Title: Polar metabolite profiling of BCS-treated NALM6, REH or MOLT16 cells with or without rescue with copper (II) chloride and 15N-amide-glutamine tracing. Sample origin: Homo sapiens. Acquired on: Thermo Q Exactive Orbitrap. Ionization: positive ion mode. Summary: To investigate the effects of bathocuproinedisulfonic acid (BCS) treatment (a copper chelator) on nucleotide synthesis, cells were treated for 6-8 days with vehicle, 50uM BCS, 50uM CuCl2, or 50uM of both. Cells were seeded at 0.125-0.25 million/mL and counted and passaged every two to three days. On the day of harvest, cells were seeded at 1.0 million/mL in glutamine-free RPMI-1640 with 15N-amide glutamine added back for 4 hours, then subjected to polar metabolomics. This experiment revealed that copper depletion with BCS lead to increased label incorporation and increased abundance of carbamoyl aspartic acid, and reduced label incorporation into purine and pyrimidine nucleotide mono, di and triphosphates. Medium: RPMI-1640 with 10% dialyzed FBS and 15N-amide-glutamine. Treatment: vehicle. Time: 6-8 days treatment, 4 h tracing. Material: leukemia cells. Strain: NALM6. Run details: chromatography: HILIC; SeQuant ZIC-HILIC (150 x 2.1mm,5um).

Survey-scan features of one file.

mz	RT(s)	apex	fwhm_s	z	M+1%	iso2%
153.077	93	1.0e5	8	-	-	-
99.092	93	1.0e5	6	-	-	-
188.093	93	1.0e5	6	-	-	-
207.124	93	1.0e5	6	-	-	-
192.125	93	9.5e4	6	-	-	-
87.055	93	9.4e4	6	-	-	-
131.082	93	8.9e4	8	-	-	-
168.077	93	8.3e4	5	-	-	-
167.129	93	7.3e4	8	-	-	-
150.066	93	6.0e4	17	-	-	-
339.287	99	6.2e5	10	-	-	-
909.543	99	1.9e5	8	-	-	-
810.523	99	1.6e5	12	-	-	-
311.257	99	1.3e5	9	-	-	-
812.541	100	6.7e5	10	1	52	-
887.559	100	6.4e5	10	1	54	-
918.368	100	5.7e5	10	1	71	-
577.518	100	5.5e5	12	1	47	-
840.566	100	4.6e5	16	1	53	-
885.543	100	3.1e5	7	1	50	-
605.550	100	2.7e5	16	1	53	-
629.546	100	2.6e5	19	1	45	-
876.554	100	2.4e5	18	1	63	-
86.950	100	2.2e5	26	-	-	-
884.538	100	2.1e5	13	-	-	-
313.272	100	1.9e5	12	-	-	-
84.507	100	1.9e5	21	-	-	-
864.567	100	1.6e5	9	-	-	-
100.509	100	1.5e5	9	-	-	-
602.462	100	1.3e5	10	-	-	-
87.839	100	1.1e5	7	-	-	-
714.584	100	1.0e5	6	-	-	-
860.535	100	9.9e4	7	-	-	-
885.362	102	5.9e5	10	1	47	-
663.452	102	5.4e5	21	-	-	-
680.474	102	4.9e5	13	1	57	-
749.523	102	4.0e5	26	-	-	-
901.341	102	3.4e5	12	1	49	-
676.297	102	3.4e5	9	-	-	-
603.534	102	3.2e5	9	1	51	-
878.565	102	2.5e5	18	-	-	-
869.367	102	2.4e5	9	1	53	-
84.396	102	2.2e5	9	-	-	-
81.505	102	2.2e5	13	-	-	-
518.369	102	2.1e5	16	-	-	-
853.552	102	1.7e5	12	-	-	-
863.558	102	1.7e5	10	-	-	-
943.413	102	1.5e5	6	-	-	-
865.571	102	1.5e5	6	-	-	-
575.502	102	1.4e5	13	-	-	-
775.541	102	1.4e5	9	-	-	-
646.253	102	1.2e5	7	-	-	-
930.603	102	1.1e5	9	-	-	-
536.505	102	1.1e5	7	-	-	-
490.337	102	1.0e5	10	-	-	-
665.460	102	9.7e4	10	-	-	-
544.458	103	6.5e5	13	1	34	-
880.583	103	5.3e5	16	1	49	-
776.550	103	4.6e5	26	1	51	-
882.597	103	4.5e5	19	1	55	38
190.050	103	4.4e5	26	-	-	-
795.567	103	3.8e5	25	-	-	-
821.620	103	3.7e5	25	-	-	-
447.346	103	3.2e5	13	-	-	-
638.569	103	3.1e5	18	-	-	-
722.507	103	2.7e5	12	-	-	-
625.516	103	2.5e5	13	1	48	-
644.559	103	2.5e5	9	-	-	-
610.536	103	2.3e5	21	1	49	-
355.282	103	2.3e5	13	-	-	-
672.270	103	2.0e5	12	-	-	-
658.290	103	2.0e5	13	-	-	-
702.537	103	1.7e5	7	-	-	-
732.337	103	1.2e5	7	-	-	-
636.553	103	1.2e5	13	-	-	-
89.842	105	6.5e5	22	-	-	-
792.549	105	6.4e5	29	-	-	-
87.511	105	6.3e5	31	-	-	-
90.066	105	6.0e5	13	-	-	-
860.607	105	5.6e5	19	1	53	-
773.618	105	5.5e5	37	-	-	-
87.175	105	4.8e5	23	-	-	-
822.632	105	4.5e5	18	1	46	-
538.520	105	4.4e5	15	1	38	-
798.595	105	4.3e5	28	-	-	-
800.610	105	4.1e5	25	1	46	-
700.567	105	3.5e5	20	-	-	-
87.623	105	3.5e5	31	-	-	-
90.177	105	3.1e5	18	-	-	-
754.564	105	3.1e5	41	1	46	-
726.534	105	3.1e5	46	1	43	-
89.953	105	3.0e5	22	-	-	-
805.552	105	2.7e5	22	-	-	-
87.063	105	2.6e5	23	-	-	-
87.398	105	2.5e5	40	-	-	-
749.614	105	2.4e5	19	-	-	-
526.362	105	2.4e5	13	-	-	-
327.251	105	2.3e5	15	-	-	-
728.519	105	2.2e5	19	-	-	-
654.330	105	2.2e5	19	-	-	-
